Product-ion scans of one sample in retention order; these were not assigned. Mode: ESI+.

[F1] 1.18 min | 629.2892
very strong: 501.2296. strong: 120.0776, 171.0798, 185.0938, 244.0923, 274.1450, 331.1588, 502.2423, 629.2878. medium: 101.0711, 166.0829, 188.1070, 189.1269, 220.0856, 234.1084, 260.1237, 282.1457, 355.1645, 357.0962, 366.1793, 384.9263, 386.1127, 388.1854, 419.6677, 425.2154, 444.2027, 472.1956, 529.1776.

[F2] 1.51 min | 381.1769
very strong: 381.1745. strong: 110.0692, 156.0750, 324.1626, 352.1746. medium: 84.0829, 129.0624, 130.0885, 141.1078, 143.1115, 147.1131, 151.1492, 154.0490, 191.0588, 195.0888, 195.1105, 224.1072, 227.0554, 244.1280, 253.0913, 275.0765, 301.0366, 313.2125, 316.0807, 347.1334, 352.1312, 371.9739, 378.2162.

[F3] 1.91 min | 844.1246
very strong: 622.0297. medium: 166.0866, 223.1098, 310.0320, 481.2235, 495.1451, 584.1860, 616.1307, 623.0345. weak: 121.0860, 127.0367, 204.0941, 205.0987, 222.1323, 224.1374, 226.0689, 227.9910, 267.0686, 385.7628, 396.9623, 416.0314, 416.2265, 491.2255, 632.1872, 638.1566, 672.8560, 704.9789, 757.3196.

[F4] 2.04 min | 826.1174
very strong: 622.0284. strong: 188.0716. medium: 205.0985, 623.0328, 624.0419. weak: 146.0602, 159.0919, 183.0690, 189.0746, 280.1163, 395.0192, 415.9807, 452.5190, 498.2704, 540.0103, 621.8672, 623.4308.

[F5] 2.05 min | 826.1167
very strong: 622.0282. strong: 188.0709. medium: 189.0768, 205.0973, 623.0330. weak: 146.0603, 280.1181, 540.0135, 622.1581, 624.0262.

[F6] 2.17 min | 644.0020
very strong: 644.0070. strong: 112.0838, 249.0999, 341.1587, 341.6568. medium: 84.0430, 133.0477, 156.0763, 172.0821, 175.1091, 245.0919, 262.0915, 314.0893, 375.1478, 402.9936, 406.3640, 431.9761, 459.1918, 483.2570, 494.7491, 496.2417, 499.0254, 500.2352, 516.8513, 517.6680, 518.0063, 543.2056, 582.9469.

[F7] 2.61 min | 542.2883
very strong: 86.0952, 155.0807, 189.0868, 263.1379. strong: 110.0697, 120.0821, 127.0855, 129.1019, 166.0880, 175.0342, 197.1238, 211.1432, 213.1226, 215.1378, 228.1351, 229.1327, 229.1542, 244.1288, 254.1494, 256.1284, 264.1454, 270.1900, 284.1276, 326.2190, 397.2019, 509.2191, 512.2767, 539.1830.

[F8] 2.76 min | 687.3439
very strong: 120.0791, 219.1488, 247.1468. strong: 84.0430, 169.0998, 174.0964, 185.1694, 212.0723, 217.1364, 218.1498, 227.1017, 235.1058, 245.0508, 245.1284, 264.0999, 273.1256, 286.1401, 287.1071, 288.1384, 318.1841, 354.1388, 362.6775, 387.1647, 396.1412, 456.2575, 501.2019, 622.0400, 668.6571.

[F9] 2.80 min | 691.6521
very strong: 86.0958, 228.1336, 284.1227, 369.2121, 447.7467, 496.2232, 657.3120. strong: 155.0812, 199.1044, 201.1240, 299.2071, 315.1966, 339.1748, 380.1988, 397.2036, 398.2055, 438.2389, 442.7224, 443.2288, 467.1915, 468.2389, 496.2801, 497.2438, 497.2772, 528.2846, 625.3295, 658.3112, 673.3242.

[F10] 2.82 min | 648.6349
very strong: 86.0952, 615.6408, 615.9722. strong: 102.0538, 136.0673, 286.1536, 333.1935, 355.1691, 423.2156, 431.7101, 432.2016, 528.2817, 529.6014, 539.9312, 572.2802, 579.2308, 586.2861, 600.6360, 600.9678, 601.2998, 609.9569, 610.2957, 616.3087, 616.6396, 629.2573, 640.2966, 646.2462, 648.6424.

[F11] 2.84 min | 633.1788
very strong: 633.1793. strong: 331.1015. medium: 303.0857, 325.0709, 483.1094, 631.1607. weak: 86.0949, 129.1013, 153.0172, 159.0994, 201.1174, 213.1253, 227.1412, 266.1432, 289.0818, 326.0742, 369.0916, 377.0526, 393.2096, 395.0633, 397.2158, 476.1144, 484.1197, 488.1223, 496.2832, 521.1085, 522.1089, 629.3365.

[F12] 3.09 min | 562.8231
very strong: 120.0796, 171.1482, 199.1080, 227.1024, 342.1853, 344.1837, 455.2631. strong: 86.0975, 172.1533, 199.1399, 209.0926, 217.1335, 229.1150, 245.1257, 247.1249, 292.1638, 314.1855, 326.1682, 345.1821, 358.2146, 391.1998, 427.2668, 456.2751, 472.2982, 473.2942, 518.2328, 529.9756, 555.3171.

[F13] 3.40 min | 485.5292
very strong: 385.0517. strong: 156.0754, 311.0782, 349.0276, 351.0256, 367.0453. medium: 92.0527, 121.0243, 128.1042, 142.9983, 144.1196, 156.0137, 177.0518, 186.9565, 196.0822, 197.9851, 261.1530, 262.8973, 304.0177, 348.9856, 350.0381, 364.8985, 386.0445, 387.0433, 410.7355, 415.2584, 447.0013, 457.0731.

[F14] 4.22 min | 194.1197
very strong: 135.0435. strong: 98.0603, 107.0484, 194.1163. medium: 91.0531, 100.0195, 105.0715, 108.0327, 114.9711, 118.9164, 122.0174, 135.1197, 136.0492, 140.9527, 152.0625, 156.9547, 163.0171, 180.8911.

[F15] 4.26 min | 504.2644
very strong: 504.2644. medium: 486.2581, 487.2551. weak: 100.9472, 147.1138, 232.0256, 268.1724, 274.0871, 279.1107, 295.2129, 300.1631, 326.9469, 373.9923, 381.8784, 386.9691, 403.0239, 422.2367, 424.8597, 425.7031, 447.0384, 449.7105, 458.2613, 460.2716, 461.2743, 468.2312, 476.2457, 479.2801, 490.2081.

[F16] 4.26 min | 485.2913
very strong: 412.2837, 413.2812. strong: 209.1399, 225.1657, 319.2343, 332.1319, 337.2506, 430.2962, 470.2893, 471.2875. medium: 138.0273, 145.0530, 158.0827, 177.0888, 184.0791, 186.9917, 197.1342, 201.1662, 228.1512, 284.1823, 293.2383, 302.1671, 305.3058, 338.2594, 380.0895, 414.1978, 414.2665, 460.2834.

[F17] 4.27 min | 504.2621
very strong: 504.2621. strong: 486.2574. medium: 86.0962, 180.9300, 181.0904, 227.0296, 241.0762, 264.8367, 277.1451, 279.9426, 290.1169, 309.0399, 328.7826, 337.1955, 354.2816, 410.2371, 442.2658, 453.4403, 473.4915, 478.2762, 487.2665, 488.2535. weak: 223.0709, 271.0108, 300.1555, 354.2427, 403.2860, 422.2268.

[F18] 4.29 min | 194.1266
very strong: 135.0439. strong: 107.0472. medium: 83.9322, 84.9604, 92.0586, 96.9348, 108.0523, 114.9739, 133.9984, 136.0749, 137.0924, 169.9460, 170.9456, 194.1262. weak: 134.9933, 185.0248.

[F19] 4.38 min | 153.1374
very strong: 153.1393. medium: 76.9277, 90.9456, 92.9019, 100.9302, 103.9531, 107.0431, 113.9667, 124.0209, 137.1051.

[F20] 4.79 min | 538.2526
very strong: 538.2533. strong: 502.2317, 520.2374. medium: 215.0608, 339.1379, 429.0416, 434.2799, 449.9473, 503.2297, 521.2374. weak: 119.9152, 184.0943, 185.0772, 198.9780, 222.0083, 315.9499, 334.0809, 366.9819, 393.2393, 425.1742, 425.4031, 428.9073, 440.9880, 447.2450, 476.9683, 487.5847, 490.0034, 500.3132.

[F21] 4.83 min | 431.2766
very strong: 431.2793. medium: 123.0083, 133.9269, 140.0669, 148.0718, 162.9174, 184.1181, 191.0516, 218.1524, 233.1332, 236.0416, 240.1791, 254.9121, 268.9936, 270.8686, 283.8786, 289.0238, 292.0055, 298.0207, 305.1575, 344.8177, 347.0944, 351.8788, 356.9956, 367.0692, 371.0370, 393.8445, 429.2682.

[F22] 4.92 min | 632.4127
very strong: 355.2630. strong: 356.2690, 373.2736, 465.2538. medium: 357.2706, 374.2757, 431.2760, 447.2394, 466.2549, 483.2668. weak: 107.0837, 121.1003, 161.1321, 211.1518, 213.1664, 245.1534, 259.1712, 261.1912, 273.1854, 319.2357, 337.2570, 338.2601, 410.2532, 410.7567, 428.7761, 432.2786, 448.2432, 484.2568.

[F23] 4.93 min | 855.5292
very strong: 465.2522, 855.5262. strong: 447.2440, 466.2529, 483.2667. medium: 343.2048, 355.2626, 431.2792, 432.2804, 433.2938, 448.2545, 456.2280, 467.2494, 468.2592, 606.3517, 637.8867, 642.3732, 644.8973. weak: 187.2205, 202.0647, 391.2923, 449.2843, 453.2559, 468.2330, 513.2818, 698.5985, 763.4625, 852.4720.

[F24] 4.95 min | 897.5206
very strong: 489.2325. strong: 431.2772, 453.2623, 490.2383, 491.2347. medium: 80.9474, 355.2594, 374.2745, 465.2610, 855.4976. weak: 86.0959, 136.0730, 181.1016, 200.1046, 332.1514, 356.2696, 386.1808, 432.2891, 454.2548, 483.2618, 490.3058, 492.2408, 562.2670, 639.2872, 651.3836, 841.5757, 856.5563, 862.5543.

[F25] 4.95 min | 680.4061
very strong: 355.2650, 373.2759. strong: 356.2625. medium: 319.2434, 337.2547, 357.2677, 374.2833, 392.7484, 405.7668, 419.2580, 428.7667, 431.2791, 437.2731, 447.2411, 465.2582, 466.2562, 528.1816, 545.2343, 570.7975, 604.6673, 619.1521, 623.4048, 623.9117, 632.4076, 642.3846, 645.0910, 647.1627, 652.3936.

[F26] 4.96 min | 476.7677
very strong: 355.2625, 447.2433, 465.2567. strong: 356.2675, 357.2726, 448.2415, 466.2480. medium: 80.9477, 95.0853, 145.0997, 197.1342, 207.1326, 227.1744, 232.1262, 237.1620, 267.1518, 324.0847, 325.1279, 345.6591, 360.3775, 401.2550, 420.0664, 429.2337, 436.5369, 440.2887, 466.1190, 467.2758, 475.2538.

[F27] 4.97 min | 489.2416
very strong: 447.2409, 465.2482. strong: 80.9465, 431.2758, 433.2378, 453.2578, 466.2540. medium: 82.9445, 105.0740, 109.0636, 147.1208, 171.1235, 189.1257, 223.1472, 237.0589, 255.1564, 270.1442, 292.9044, 355.2614, 365.0228, 406.2230, 407.1682, 429.2412, 429.7251, 434.3107, 456.7496, 468.2433, 483.2576.

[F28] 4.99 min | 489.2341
very strong: 447.2434. strong: 80.9460, 185.1322, 355.2733, 411.2178, 431.2716, 433.2410, 448.2459, 453.2612, 465.2540, 466.2630. medium: 165.9907, 273.8227, 302.1044, 304.9290, 305.8187, 328.8123, 341.1303, 350.0802, 355.2435, 428.0301, 447.2052, 449.7441, 454.2582, 456.7368, 483.2493, 487.2686, 489.2388.

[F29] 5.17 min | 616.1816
very strong: 393.9695, 540.0088, 557.1652, 616.1779. strong: 228.9633, 269.9373, 309.9513, 331.9555, 351.9602, 352.9335, 413.9870, 429.0594, 434.9584, 455.9872, 475.9935, 477.9964, 503.3787, 555.1769, 558.0172, 558.1722, 614.1639. medium: 153.0250, 203.9908, 215.0316, 332.9178, 373.9655, 452.0033, 485.7827.

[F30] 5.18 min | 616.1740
very strong: 557.1653, 616.1737. strong: 413.9703, 415.9775, 477.9901, 540.0059, 558.0154, 558.1640, 614.1981. medium: 120.0786, 147.9935, 184.8893, 210.9235, 243.9430, 251.1229, 264.9380, 289.9401, 331.9453, 334.9939, 399.0008, 455.2867, 462.8736, 498.1638, 502.4193, 532.2657, 533.2688, 555.1657, 584.3352.

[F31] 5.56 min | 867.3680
very strong: 453.1682. strong: 454.1693, 455.1659. medium: 235.1089, 239.0801, 244.9321, 307.8538, 354.3503, 355.9062, 358.8910, 438.1965, 456.1682, 526.5036, 549.6406, 586.7284, 596.7121, 658.6905, 676.1429, 704.9814, 766.0239, 829.0450, 847.7850. weak: 195.1141, 556.9489, 637.6670, 672.7939, 761.9543, 767.2107.

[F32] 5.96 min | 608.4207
very strong: 357.2791. strong: 358.2832, 431.2474, 449.2596. medium: 403.2678, 412.2726, 432.2523, 450.2593, 467.2665, 608.4136. weak: 135.1161, 163.1496, 175.1496, 195.1397, 201.1647, 215.1765, 229.1987, 243.2121, 247.1689, 275.2016, 321.2597, 339.2709, 359.2878, 394.2686, 412.7761, 421.2807, 468.2712, 599.9133.

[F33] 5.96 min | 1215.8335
very strong: 823.5396, 824.5442. strong: 825.5478. medium: 431.2542. weak: 432.2563, 449.2640, 826.5478, 827.5344, 829.5640.

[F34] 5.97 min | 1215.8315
very strong: 823.5405. strong: 824.5428. medium: 431.2560, 825.5457, 829.5561. weak: 432.2568, 437.2623, 627.9024, 826.5492, 827.5356, 830.5586.

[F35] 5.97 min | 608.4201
very strong: 357.2796. strong: 358.2810, 449.2608. medium: 247.1676, 412.2707, 431.2466, 450.2606, 467.2661. weak: 95.0852, 135.1170, 149.1356, 167.1033, 181.1238, 195.1385, 215.1796, 221.1518, 261.1789, 275.2010, 339.2710, 359.2877, 403.7724, 412.7747, 413.2336, 421.2797, 421.7814, 432.2567, 468.2725, 599.9207.

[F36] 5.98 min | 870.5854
very strong: 337.2738, 478.2910. strong: 338.2794, 460.2807, 479.3001. medium: 216.0643, 263.2370, 306.2860, 417.2453, 475.2429. weak: 142.0239, 155.0105, 173.0218, 280.1484, 307.2858, 339.2783, 357.3006, 358.2872, 446.1805, 447.1750, 461.2675, 474.2485, 475.7953, 476.2364, 476.2644, 477.2422, 480.2911, 839.5156.

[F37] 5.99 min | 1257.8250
very strong: 473.2418. strong: 474.2443, 475.2392. medium: 476.2420, 865.5290, 866.5422, 867.5340. weak: 357.2781, 415.2825, 437.2578, 472.2329, 669.8936, 670.3876, 671.3846, 823.5305, 829.5485, 830.5581, 861.4901, 868.5299.

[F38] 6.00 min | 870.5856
very strong: 337.2744, 478.2923. strong: 338.2753, 460.2814, 475.2408, 479.2941. medium: 216.0667, 263.2416, 306.2853, 417.2441, 461.2878, 473.2497, 475.7593, 475.8051, 476.2412, 480.2964, 839.5095. weak: 80.9453, 143.0817, 184.0715, 198.0563, 339.2732, 356.2696, 358.3113, 418.2491, 462.2872, 627.4340, 843.5118.

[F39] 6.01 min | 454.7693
very strong: 415.2827. strong: 357.2787, 358.2848, 416.2885, 433.2947. medium: 147.1141, 176.1433, 179.9718, 185.1307, 215.1739, 219.1771, 222.1596, 249.1824, 313.1563, 359.2830, 382.1103, 384.2345, 403.7730, 413.2377, 413.7332, 414.8450, 415.3513, 417.2898, 418.3112, 420.2396, 425.1779, 449.2598, 450.2658.

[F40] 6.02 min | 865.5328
very strong: 473.2431. strong: 80.9455, 280.1564, 337.2751, 437.2655, 474.2439, 475.2345, 475.7917, 476.3050, 478.2944. medium: 236.0994, 289.1640, 438.2637, 445.2163, 460.2899, 461.2875, 467.2684, 467.7923, 475.2905, 476.7904, 477.2582, 483.2271, 491.1242, 523.3634, 610.9040, 635.8140, 696.3248, 825.5425.

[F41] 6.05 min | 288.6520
very strong: 184.0730, 237.9930, 240.1006. strong: 86.1004, 124.9979, 196.9279, 239.9911, 252.9546, 256.0070, 274.0128. medium: 81.0682, 90.9420, 93.0684, 98.9841, 104.1038, 107.0834, 132.0308, 155.0117, 157.0177, 158.9708, 160.9549, 166.0244, 214.9367, 217.0594, 224.1089, 241.1084, 250.7883, 255.0707.

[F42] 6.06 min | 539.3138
very strong: 104.1068, 483.2478. strong: 484.2516. medium: 146.9820, 337.2729, 502.3263, 539.3156. weak: 86.0952, 105.1102, 122.1090, 147.9857, 158.9670, 221.0239, 240.1170, 280.1501, 337.2048, 338.2788, 415.2799, 443.1938, 473.2011, 474.2130, 503.3318, 503.7531, 504.3411, 509.7809.

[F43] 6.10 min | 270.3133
very strong: 186.2195. strong: 81.0320, 95.0810, 102.1232, 104.1017, 109.0763, 141.0241, 151.1051, 173.9026, 180.9559, 184.2030, 187.2240, 188.9306, 193.8238, 198.8542, 198.9721, 199.0852, 204.1319, 225.1193, 226.8865, 230.1413, 234.9362, 240.8729, 245.0834. medium: 112.9866.

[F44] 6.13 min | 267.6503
very strong: 86.0929, 93.0685, 97.9910, 104.1051, 109.1031, 136.9284, 180.9648, 184.0723, 184.8882, 186.2210, 213.9621, 216.8491, 261.1410. strong: 83.0832, 84.9608, 105.1044, 118.9215, 121.0568, 145.1022, 152.8863, 156.8917, 166.9569, 179.0035, 181.0033, 181.0383, 204.0677, 262.8985, 264.0606.

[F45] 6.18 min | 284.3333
very strong: 284.3296. medium: 136.9270, 139.0042, 139.0951, 154.9382, 156.8953, 159.0670, 168.9764, 171.9997, 173.9232, 177.0414, 201.8811, 210.8744, 212.9178, 212.9741, 243.8916, 244.9624, 254.8742, 257.0616, 282.2827.

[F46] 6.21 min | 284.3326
very strong: 284.3299. medium: 84.9583, 97.9675, 116.9694, 126.9662, 136.9346, 159.1180, 159.9179, 167.0717, 168.9855, 173.1319, 174.9793, 184.0750, 185.1011, 202.8577, 209.0903, 210.9700, 218.8647, 220.8668, 225.1365, 226.0112, 228.1242, 231.9065, 233.1078, 236.8818, 244.1416, 251.2026. weak: 107.0872.

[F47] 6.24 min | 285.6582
very strong: 184.0788, 208.8915. strong: 86.1010, 95.0849, 104.1054, 105.1090, 112.9933, 118.9189, 131.0081, 139.0288, 147.1010, 148.9346, 178.9396, 185.9023, 192.9551, 195.1921, 197.9304, 215.8852, 220.8589, 220.8849, 228.9787, 233.9006, 238.9090, 244.8791, 258.0193, 274.1260, 283.1410.

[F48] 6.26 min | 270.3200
very strong: 102.1265, 186.2246. strong: 84.9580, 91.0529, 135.1106, 143.0863, 149.9160, 165.0981, 169.0084, 180.9644, 185.2070, 185.9127, 186.1983, 187.2240, 199.0526, 207.0408, 210.8751, 263.0934, 264.9604. medium: 151.9722.

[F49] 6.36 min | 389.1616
very strong: 229.0348, 247.0434, 287.0554. strong: 91.0546, 211.0266, 212.0206, 229.0665, 230.0337, 288.0636, 289.0639, 323.0774. medium: 102.0362, 107.0838, 123.0593, 144.0862, 149.0649, 174.9919, 185.0125, 188.9944, 231.0272, 237.8999, 246.1141, 287.0255, 306.0733, 308.0757, 311.0934, 325.1002, 328.9800.

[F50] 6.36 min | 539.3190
very strong: 539.3167. strong: 340.3183. medium: 123.1147, 283.2646, 284.2561, 341.3265. weak: 95.0876, 102.0904, 103.0936, 123.0385, 132.9854, 146.9817, 155.1420, 166.1605, 186.8880, 217.1271, 223.1470, 241.1218, 339.2773, 341.2307, 366.3310, 367.3388, 377.2585, 379.9476, 384.9196, 483.2408, 485.2527, 491.2331.

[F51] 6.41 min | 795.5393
very strong: 795.5391. medium: 90.9758, 119.0884, 172.0835, 278.9311, 336.9293, 341.2042, 342.2055, 353.2519, 358.8765, 371.1756, 377.1942, 387.8396, 429.1890, 434.9287, 440.2203, 450.2754, 465.2115, 469.9901, 476.7957, 495.0327, 521.3839, 534.9322, 539.3194, 595.3958, 610.1068, 679.1317, 692.9851.

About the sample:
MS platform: maXis
Study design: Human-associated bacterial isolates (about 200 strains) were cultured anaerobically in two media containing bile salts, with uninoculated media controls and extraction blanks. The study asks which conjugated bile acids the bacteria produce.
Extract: methanol
Method: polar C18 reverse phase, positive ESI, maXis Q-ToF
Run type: medium control
Time: 72 h anaerobic incubation
Title: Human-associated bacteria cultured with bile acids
